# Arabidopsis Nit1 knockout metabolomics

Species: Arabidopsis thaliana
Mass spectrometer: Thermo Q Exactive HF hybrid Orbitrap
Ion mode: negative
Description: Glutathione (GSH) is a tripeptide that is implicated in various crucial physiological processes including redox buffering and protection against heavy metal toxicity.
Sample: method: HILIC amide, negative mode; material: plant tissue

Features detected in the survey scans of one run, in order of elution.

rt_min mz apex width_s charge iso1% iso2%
4.49 117.0182 1.4e6 9 - - -
4.50 584.1995 3.4e5 3 1 30 -
4.50 326.0728 2.8e5 5 - - -
4.50 521.2032 1.2e6 3 1 29 5
4.50 567.2092 5.1e5 3 1 23 -
4.50 349.1506 3.5e5 4 1 19 -
4.50 353.8586 2.7e5 9 - - -
4.51 160.0606 1.6e6 4 1 7 -
4.51 142.0499 1.3e6 4 1 5 -
4.51 100.9324 8.7e5 12 - - -
4.51 197.8074 7.3e5 8 - - -
4.51 195.8103 6.2e5 7 - - -
4.51 160.8411 6.1e5 10 - - -
4.51 162.8382 5.9e5 15 - - -
4.51 199.8044 3.6e5 7 - - -
4.51 351.8615 3.3e5 8 - - -
4.51 98.0235 2.9e5 5 - - -
4.55 444.1371 1.9e6 7 1 21 -
4.55 299.0773 3.2e5 6 1 20 -
4.55 280.0827 3.1e5 7 1 19 -
4.55 186.1129 2.9e5 17 - - -
4.56 146.9376 3.2e5 20 - - -
4.59 311.1350 3.3e6 7 - - -
4.59 323.0984 1.3e6 6 1 13 -
4.59 385.1507 8.3e5 9 1 22 -
4.59 565.1933 6.2e5 4 1 32 -
4.59 146.9650 4.7e5 7 - - -
4.60 187.8604 9.0e5 10 - - -
4.60 189.8574 6.1e5 10 - - -
4.60 211.0279 3.9e5 3 - - -
4.60 137.0234 2.8e5 5 - - -
4.61 122.9746 8.9e5 2 - - -
4.61 72.9918 6.6e5 2 - - -
4.61 214.8796 5.2e5 10 - - -
4.61 190.9278 3.3e5 18 - - -
4.62 312.1384 4.3e5 7 - - -
4.64 167.0553 2.7e6 4 1 6 -
4.64 91.0025 1.6e6 2 - - -
4.64 322.0934 7.6e5 10 - - -
4.64 239.0771 1.9e6 5 1 8 -
